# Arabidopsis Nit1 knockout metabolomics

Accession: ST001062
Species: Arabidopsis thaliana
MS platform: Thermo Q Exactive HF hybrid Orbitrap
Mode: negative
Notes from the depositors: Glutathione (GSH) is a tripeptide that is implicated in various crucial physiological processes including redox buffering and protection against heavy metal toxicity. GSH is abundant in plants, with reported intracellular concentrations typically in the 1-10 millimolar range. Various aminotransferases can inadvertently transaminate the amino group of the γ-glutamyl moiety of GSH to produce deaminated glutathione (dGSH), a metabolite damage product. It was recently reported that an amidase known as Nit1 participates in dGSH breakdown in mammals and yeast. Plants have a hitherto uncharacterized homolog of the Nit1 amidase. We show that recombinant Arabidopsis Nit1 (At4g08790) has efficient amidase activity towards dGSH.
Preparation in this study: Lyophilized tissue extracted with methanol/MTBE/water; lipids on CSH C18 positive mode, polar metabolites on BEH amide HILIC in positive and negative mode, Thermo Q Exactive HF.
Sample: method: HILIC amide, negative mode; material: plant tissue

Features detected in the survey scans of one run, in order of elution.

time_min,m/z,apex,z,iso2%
4.33,252.7368,3.3e5,-,-
4.34,375.6052,1.5e6,-,-
4.34,296.6867,8.0e5,-,-
4.34,487.7065,5.9e5,-,-
4.34,179.0342,3.3e5,-,-
4.34,407.7797,3.0e5,-,-
4.35,224.7626,9.7e5,-,-
4.35,220.7666,6.4e5,-,-
4.35,172.9687,3.9e5,-,-
4.35,270.8687,3.5e5,-,-
4.35,142.9910,3.2e5,-,-
4.35,483.7102,2.6e5,-,-
4.35,371.0626,2.3e5,-,-
4.35,129.0451,2.2e5,-,-
4.36,288.9566,2.0e6,-,-
4.36,290.9545,2.0e6,-,-
4.36,135.0441,2.0e6,1,-
4.36,161.0811,5.3e5,-,-
4.36,206.7887,3.4e5,-,-
4.36,353.1092,2.9e5,-,-
4.36,325.0780,5.7e5,-,-
4.36,399.0573,4.5e5,-,-
4.36,143.0034,3.1e5,-,-
4.36,186.1129,2.9e5,-,-
4.36,226.7607,2.4e5,-,-
4.36,279.9464,2.4e5,-,-
4.37,254.0919,2.6e5,-,-
4.38,253.9996,3.2e5,-,-
4.38,179.0554,2.2e5,-,-
4.39,208.0328,2.8e6,1,-
4.39,83.0126,2.0e6,-,-
4.39,119.0490,4.1e5,-,-
4.39,319.1301,3.3e5,-,-
4.39,226.9351,3.1e5,-,-
4.39,295.1033,2.7e5,-,-
4.39,163.0392,2.3e5,-,-
4.39,72.9918,3.4e6,-,-
4.39,345.1193,9.8e5,1,-
4.39,178.8146,8.2e5,-,-
4.39,176.8166,5.2e5,-,-
4.39,180.8123,4.0e5,-,-
4.39,253.9428,3.2e5,-,-
4.39,259.1189,3.2e5,-,-
4.39,63.9913,2.7e5,-,-
4.39,142.9670,2.5e5,-,-
4.39,338.0885,2.2e5,-,-
4.40,339.0934,1.3e6,-,-
4.40,133.0495,8.2e5,-,-
4.41,117.0184,2.4e6,1,-
4.41,87.0075,2.3e6,1,-
4.41,272.0262,4.2e5,-,-
4.42,91.0024,1.9e6,-,-
4.43,227.0559,2.7e5,-,-
4.44,85.0283,2.6e6,-,-
4.45,114.0185,1.4e6,-,-
4.45,521.2033,8.3e5,1,-
4.45,245.0069,7.2e5,-,-
4.45,353.8585,6.9e5,-,-
4.45,351.8614,6.7e5,-,-
4.45,315.8846,5.9e5,-,-
4.45,353.0366,3.4e5,-,-
4.45,567.2091,3.1e5,1,-
4.45,317.8817,2.9e5,-,-
4.45,584.1997,2.8e5,1,-
4.45,254.0033,2.5e5,-,-
4.45,134.8936,2.4e5,-,-
4.45,247.0039,2.4e5,-,-
4.45,72.9918,2.9e6,-,-
4.45,87.0075,2.1e6,-,-
4.45,89.0232,1.9e6,-,-
4.45,132.8668,1.2e6,-,-
4.45,197.8074,1.1e6,-,-
4.45,162.8382,7.1e5,-,-
4.45,149.0446,2.8e5,-,-
4.45,195.0505,2.7e5,-,-
4.45,263.0158,2.4e5,-,-
4.45,105.0181,2.4e5,-,-
4.46,134.0462,2.0e6,1,-
4.47,164.8353,2.9e5,-,-
4.48,71.0125,2.7e6,-,-
4.48,132.8668,1.2e6,-,-
4.48,195.8103,1.1e6,-,-
4.48,160.8411,9.0e5,-,-
4.48,199.8045,6.4e5,-,-
4.48,160.0606,6.1e5,-,-
4.48,142.0499,5.8e5,-,-
4.48,100.0029,2.6e6,-,-
4.50,160.0607,9.0e5,1,-
4.51,142.0499,8.0e5,1,-
4.51,195.0328,5.0e5,-,-
4.52,117.0182,1.6e6,-,-
4.53,189.8574,5.0e5,-,-
4.54,117.0182,1.7e6,-,-
4.54,114.0185,8.7e5,-,-
4.54,100.9324,7.6e5,-,-
4.54,146.9376,3.4e5,-,-
4.54,190.9279,3.0e5,-,-
4.55,132.8668,1.4e6,-,-
4.55,146.9650,7.9e5,-,-
4.55,133.0495,7.0e5,-,-
4.55,162.9390,4.4e5,-,-
4.55,299.0774,2.4e5,-,-
4.56,581.1887,2.4e5,1,-
4.57,114.0185,8.3e5,1,-
4.58,311.1351,7.5e5,1,-
4.58,89.0232,1.4e6,1,-
4.58,187.8604,8.5e5,-,-
4.58,323.0985,7.2e5,1,-
4.58,137.0234,6.6e5,1,-
4.58,253.0355,5.8e5,1,-
4.59,72.9918,2.3e6,-,-
4.59,214.8796,5.0e5,-,-
4.59,211.0279,4.4e5,-,-
4.61,91.0024,2.0e6,-,-
4.61,167.0553,8.8e5,-,-
4.61,338.0884,2.6e5,-,-
4.62,322.0934,4.7e5,-,-
4.62,220.0612,3.3e5,-,-
4.63,100.0028,4.0e6,-,-
4.63,332.0778,6.4e5,-,-
4.63,301.0930,2.7e5,-,-
4.63,359.0990,2.7e5,-,-
4.63,432.0457,2.5e5,-,-
4.63,177.0397,2.3e5,-,-
4.64,132.8668,1.7e6,-,-
4.64,117.0182,1.6e6,-,-
4.64,239.0772,1.4e6,-,-
4.64,134.8639,9.8e5,-,-
4.64,114.0185,9.7e5,-,-
4.64,100.9324,8.1e5,-,-
4.64,330.0469,6.5e5,-,-
4.64,296.0343,5.1e5,1,-
4.64,161.0083,4.9e5,-,-
4.64,136.8621,4.3e5,-,-
4.64,405.0267,3.6e5,-,-
4.64,347.0987,3.5e5,-,-
4.64,263.0565,3.5e5,-,-
4.64,128.9585,2.8e5,-,-
4.64,273.0983,2.3e5,-,-
4.65,127.0025,3.9e5,-,-
4.65,290.9448,3.2e5,-,-
4.65,390.0366,3.0e5,-,-
4.65,240.9966,2.4e5,-,-
4.65,256.9706,2.5e5,-,-
4.65,320.0625,2.5e5,-,-
4.66,83.0126,3.3e6,1,-
4.66,100.0028,3.2e6,-,-
4.66,208.9855,3.0e6,1,32
4.66,147.0289,2.7e6,1,-
4.66,101.0232,2.3e6,1,-
4.66,73.0282,1.1e6,-,-
4.66,67.0176,4.1e5,-,-
4.66,253.9421,4.0e5,-,-
4.66,68.9969,3.8e5,-,-
4.66,130.9975,3.5e5,-,-
4.66,166.9953,3.2e5,-,-
4.66,254.0918,3.1e5,-,-
4.66,228.9800,2.7e5,-,-
4.66,228.9315,2.6e5,-,-
4.67,87.0075,2.2e6,-,-
4.67,256.0196,1.8e6,1,4
4.67,124.9869,1.5e6,-,-
4.67,130.0499,1.2e6,-,-
4.67,275.0412,1.1e6,-,-
4.67,287.0046,1.0e6,-,-
4.67,322.0782,9.7e5,-,-
4.67,391.0331,8.9e5,-,-
4.67,63.5035,8.9e5,-,-
4.67,237.0082,8.2e5,-,-
4.67,400.9452,6.6e5,-,-
4.67,155.0341,6.5e5,-,-
4.67,86.7562,5.6e5,-,-
4.67,253.9996,5.3e5,-,-
4.67,182.9693,4.6e5,-,-
4.67,170.9929,4.3e5,-,-
4.67,88.9868,4.0e5,-,-
4.67,154.9977,3.2e5,-,-
4.67,185.0085,3.1e5,-,-
4.67,385.1509,3.1e5,-,-
4.67,86.7578,3.0e5,-,-
4.67,253.9450,2.7e5,-,-
4.67,215.0196,2.3e5,-,-
4.67,447.9594,2.2e5,-,-
4.68,238.0286,4.8e5,-,-
4.69,212.0747,3.5e6,1,-
4.69,61.9780,2.8e5,-,-
4.70,226.9361,5.5e5,-,-
4.70,304.0676,4.3e5,-,-
4.71,130.0499,2.1e6,1,-
4.71,198.0073,1.3e6,-,-
4.71,521.2034,5.2e5,-,-
4.71,88.0391,4.6e5,-,-
4.71,330.0832,4.0e5,-,-
4.71,254.0033,3.5e5,-,-
4.72,100.0028,3.0e6,-,-
4.72,115.0693,1.4e6,1,-
4.72,119.0338,4.3e5,-,-
4.72,227.0555,2.4e5,-,-
4.74,399.0935,2.9e6,1,-
4.74,72.9918,1.8e6,-,-
